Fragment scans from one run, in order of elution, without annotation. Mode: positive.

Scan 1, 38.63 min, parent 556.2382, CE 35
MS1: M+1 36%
strong (>30%): 341.120 520.887
medium (5-30%): 311.069 323.115 358.367 359.143 503.256 520.159 538.272
weak (<5%): 161.096

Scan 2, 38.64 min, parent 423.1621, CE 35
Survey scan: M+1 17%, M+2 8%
strong (>30%): 365.170
weak (<5%): 321.199

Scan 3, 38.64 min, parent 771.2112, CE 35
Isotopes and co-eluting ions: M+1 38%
strong (>30%): 271.089 272.036

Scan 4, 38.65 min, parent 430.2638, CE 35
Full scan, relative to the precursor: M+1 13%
strong (>30%): 385.171
medium (5-30%): 367.102

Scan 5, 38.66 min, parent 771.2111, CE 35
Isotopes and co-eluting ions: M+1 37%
strong (>30%): 271.032 272.034

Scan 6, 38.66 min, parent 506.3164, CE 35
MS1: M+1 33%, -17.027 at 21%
strong (>30%): 489.312

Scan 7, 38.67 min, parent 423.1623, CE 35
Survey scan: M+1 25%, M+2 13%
strong (>30%): 365.204
medium (5-30%): 321.164 405.153

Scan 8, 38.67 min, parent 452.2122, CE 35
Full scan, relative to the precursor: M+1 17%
strong (>30%): 398.967 416.135 416.955 434.162
medium (5-30%): 133.030 150.992 248.865 288.254 306.195 397.812 405.188 406.226 408.023 413.007 435.192
weak (<5%): 295.027 341.036

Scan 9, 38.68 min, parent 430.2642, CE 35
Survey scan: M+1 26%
strong (>30%): 385.107
medium (5-30%): 367.100

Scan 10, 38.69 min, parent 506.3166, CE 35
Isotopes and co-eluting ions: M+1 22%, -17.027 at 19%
strong (>30%): 489.192

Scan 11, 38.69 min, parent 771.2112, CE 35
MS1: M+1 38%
strong (>30%): 271.038 272.113

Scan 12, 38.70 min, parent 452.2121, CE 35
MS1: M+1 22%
strong (>30%): 248.947 399.126 416.931 434.297
medium (5-30%): 151.127 204.116 231.060 276.932 288.239 289.977 305.101 330.026 340.946 352.953 416.233
weak (<5%): 202.033 224.068 284.262 332.312

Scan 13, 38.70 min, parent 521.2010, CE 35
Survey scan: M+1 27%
strong (>30%): 410.919 469.112 504.551
medium (5-30%): 146.957 191.220 192.974 261.301 274.150 278.832 289.125 312.214 319.332 330.262 333.143 340.149 343.072 346.296 361.218 367.207 370.052 371.346 372.171 373.181 407.151 428.193 503.904 512.727 513.364

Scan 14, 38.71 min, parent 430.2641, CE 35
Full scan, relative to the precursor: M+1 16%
strong (>30%): 385.216
medium (5-30%): 367.076
weak (<5%): 190.797 278.896

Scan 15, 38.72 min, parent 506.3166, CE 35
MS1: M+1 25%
strong (>30%): 489.158

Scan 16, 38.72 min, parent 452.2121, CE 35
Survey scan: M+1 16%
strong (>30%): 398.802 417.055
medium (5-30%): 133.150 248.912 277.025 288.252 290.127 416.251 434.158
weak (<5%): 151.157

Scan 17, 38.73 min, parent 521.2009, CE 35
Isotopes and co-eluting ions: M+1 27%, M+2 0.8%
strong (>30%): 469.040 504.474
medium (5-30%): 209.889 331.184 343.166 345.182 350.237 360.129 373.305 377.222 380.654 390.341 410.886 449.431 486.794 490.177 513.405
weak (<5%): 188.240 254.308 342.324 396.396

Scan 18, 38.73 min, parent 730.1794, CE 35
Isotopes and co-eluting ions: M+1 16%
strong (>30%): 317.035 318.067 319.162 320.121 480.054 481.082 482.099
medium (5-30%): 360.138 361.182 362.215 479.078 548.238 550.081 566.012 566.959 568.033
weak (<5%): 549.200 712.297

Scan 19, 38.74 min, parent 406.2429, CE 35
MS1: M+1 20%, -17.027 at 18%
strong (>30%): 349.248

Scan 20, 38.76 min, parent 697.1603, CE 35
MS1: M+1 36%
strong (>30%): 287.128 449.148
medium (5-30%): 329.055 517.230 535.076 665.374

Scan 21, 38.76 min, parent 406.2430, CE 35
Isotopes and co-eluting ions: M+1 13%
strong (>30%): 349.196

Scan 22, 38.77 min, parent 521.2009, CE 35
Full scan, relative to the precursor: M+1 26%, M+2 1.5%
strong (>30%): 411.078 469.071 504.311
medium (5-30%): 234.902 274.140 278.841 327.388 346.268 365.183 371.173 372.238 474.328 479.399 487.253 505.217
weak (<5%): 298.107 322.929 359.264

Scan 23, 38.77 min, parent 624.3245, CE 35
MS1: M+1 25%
strong (>30%): 409.081 570.927
medium (5-30%): 191.029 367.143
weak (<5%): 279.047

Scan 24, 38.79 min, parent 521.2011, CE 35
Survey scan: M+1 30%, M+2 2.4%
strong (>30%): 273.026 341.157 342.140 359.158 371.176 372.241 485.166 503.202
medium (5-30%): 160.908 162.979 186.899 291.359 297.247 299.048 310.998 329.179 339.077 381.161 389.157 392.178 433.139 455.294 461.315 467.103 482.913 486.133 491.068 504.281

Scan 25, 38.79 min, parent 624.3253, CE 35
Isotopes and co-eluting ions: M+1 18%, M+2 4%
strong (>30%): 409.039
medium (5-30%): 191.054 367.157 570.281 571.046
weak (<5%): 279.011

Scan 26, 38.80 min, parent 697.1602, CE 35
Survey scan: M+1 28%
strong (>30%): 287.124 449.021
medium (5-30%): 517.160 535.099 665.321

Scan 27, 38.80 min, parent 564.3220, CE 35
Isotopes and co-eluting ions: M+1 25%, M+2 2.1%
strong (>30%): 385.148

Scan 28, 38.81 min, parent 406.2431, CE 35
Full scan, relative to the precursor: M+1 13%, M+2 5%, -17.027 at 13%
strong (>30%): 349.257

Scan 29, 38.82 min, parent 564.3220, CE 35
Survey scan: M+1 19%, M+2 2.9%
strong (>30%): 385.166

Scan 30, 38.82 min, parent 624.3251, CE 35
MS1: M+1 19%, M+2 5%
strong (>30%): 409.010 570.859
medium (5-30%): 190.986 366.975
weak (<5%): 278.972

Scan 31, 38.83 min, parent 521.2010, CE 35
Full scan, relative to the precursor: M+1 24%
strong (>30%): 273.125 341.188 372.179 503.207
medium (5-30%): 160.887 163.053 272.283 277.075 315.219 339.206 340.115 342.199 345.261 359.137 381.393 400.033 461.045 467.190 485.231 486.023 504.370
weak (<5%): 263.181 317.192 343.363 362.362 435.290 455.143

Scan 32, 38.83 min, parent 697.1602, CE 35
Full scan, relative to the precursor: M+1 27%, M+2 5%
strong (>30%): 287.092 449.049
medium (5-30%): 517.185 535.128 665.267

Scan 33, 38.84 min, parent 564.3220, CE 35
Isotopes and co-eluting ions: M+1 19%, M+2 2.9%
strong (>30%): 385.079
weak (<5%): 386.212

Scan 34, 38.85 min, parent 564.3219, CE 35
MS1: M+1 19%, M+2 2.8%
strong (>30%): 385.167

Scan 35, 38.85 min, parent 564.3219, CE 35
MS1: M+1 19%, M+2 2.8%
strong (>30%): 385.185
medium (5-30%): 386.289

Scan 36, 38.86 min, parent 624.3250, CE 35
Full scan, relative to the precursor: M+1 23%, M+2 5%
strong (>30%): 409.085 410.099 571.999
medium (5-30%): 190.949 301.138 487.231 571.395 589.175 607.120
weak (<5%): 192.032 367.147 368.082 536.319

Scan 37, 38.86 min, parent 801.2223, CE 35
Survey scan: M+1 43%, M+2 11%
strong (>30%): 301.120
medium (5-30%): 286.120

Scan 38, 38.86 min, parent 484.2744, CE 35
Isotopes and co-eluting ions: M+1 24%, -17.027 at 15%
strong (>30%): 466.125
medium (5-30%): 304.211 322.128 335.082 336.941 409.234 438.474 448.253 456.373 467.200 472.380
weak (<5%): 300.376 353.375 363.406 388.822 440.391

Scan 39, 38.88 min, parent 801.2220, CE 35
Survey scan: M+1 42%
strong (>30%): 301.037
medium (5-30%): 286.146

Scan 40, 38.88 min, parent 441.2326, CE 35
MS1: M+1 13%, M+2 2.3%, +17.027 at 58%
strong (>30%): 279.039 308.835 423.140
medium (5-30%): 132.979 191.885 267.160 270.940 277.226 289.026 294.756 297.061 305.047 312.174 320.767 337.950 345.168 350.204 353.147 357.134 375.138 376.194 381.037 395.437 396.861 405.169 413.473 419.430 424.242

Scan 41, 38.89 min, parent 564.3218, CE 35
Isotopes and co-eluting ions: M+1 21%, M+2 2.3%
strong (>30%): 385.145

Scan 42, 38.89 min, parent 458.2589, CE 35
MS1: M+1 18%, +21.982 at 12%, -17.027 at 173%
strong (>30%): 151.164 192.013 412.163 414.231 440.133 441.144
medium (5-30%): 133.144 150.109 207.194 210.163 247.219 261.101 277.110 279.178 288.006 289.199 290.228 296.276 322.894 339.066 360.766 368.279 385.314 404.314 413.150 415.303 423.372 426.003

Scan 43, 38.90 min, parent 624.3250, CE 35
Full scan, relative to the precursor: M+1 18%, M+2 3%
strong (>30%): 409.045 410.131 572.084
medium (5-30%): 191.033 301.070 367.205 368.159 571.327 607.187
weak (<5%): 192.150

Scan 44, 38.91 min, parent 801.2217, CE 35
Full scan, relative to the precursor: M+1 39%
strong (>30%): 301.072
medium (5-30%): 286.024

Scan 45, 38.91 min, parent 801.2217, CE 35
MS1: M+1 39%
strong (>30%): 301.066
medium (5-30%): 286.008 302.089

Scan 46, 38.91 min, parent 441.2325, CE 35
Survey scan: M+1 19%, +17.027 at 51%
strong (>30%): 279.034 375.221 423.042
medium (5-30%): 146.942 198.927 257.117 260.882 289.302 302.312 308.293 309.126 317.274 322.121 326.189 334.011 351.214 356.343 363.329 364.066 371.787 387.166 395.036 396.435 397.160 424.211 427.170 428.043 432.425

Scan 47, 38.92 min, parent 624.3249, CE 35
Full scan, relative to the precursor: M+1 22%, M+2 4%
strong (>30%): 409.217 410.129 572.147
medium (5-30%): 190.977 301.065 368.163 571.546 607.111

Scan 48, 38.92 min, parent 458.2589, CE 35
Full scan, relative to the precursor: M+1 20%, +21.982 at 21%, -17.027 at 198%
strong (>30%): 414.182 440.082 441.022
medium (5-30%): 192.221 210.231 244.220 289.133 290.304 294.063 296.167 310.770 313.185 329.221 370.330 377.201 382.983 386.386 415.220 422.387 428.150
weak (<5%): 250.235 279.269 400.386 429.189

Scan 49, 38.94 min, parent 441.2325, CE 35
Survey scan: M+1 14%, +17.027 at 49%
strong (>30%): 295.185 397.153 423.106 423.915
medium (5-30%): 136.991 146.943 153.817 190.968 210.125 225.113 253.131 259.146 269.061 275.245 279.272 310.282 321.332 333.232 339.185 351.068 357.255 366.872 395.061 413.162 427.708
weak (<5%): 241.268 344.785 432.742

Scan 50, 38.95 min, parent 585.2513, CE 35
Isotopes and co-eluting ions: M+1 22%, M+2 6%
strong (>30%): 423.271
medium (5-30%): 245.257 395.158 567.314

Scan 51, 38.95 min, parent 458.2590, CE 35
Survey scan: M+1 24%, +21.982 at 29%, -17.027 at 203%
strong (>30%): 414.177 440.242 441.279
medium (5-30%): 180.966 210.007 222.111 264.774 266.019 289.058 294.313 295.096 296.187 308.232 356.369 360.089 374.431 385.378 389.338 395.342 396.359 411.970 413.140 417.489 422.217 423.212 430.356 449.297
weak (<5%): 343.221

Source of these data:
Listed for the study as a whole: Petroselinum crispum, blank sample
Mass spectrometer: LTQ-FT (Thermo Fisher Scientific)
This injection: organism: Petroselinum crispum; treatment: greenhouse grown; cultivar: Paramount; tissue: shoot
Data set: LC-MS analysis of parsley
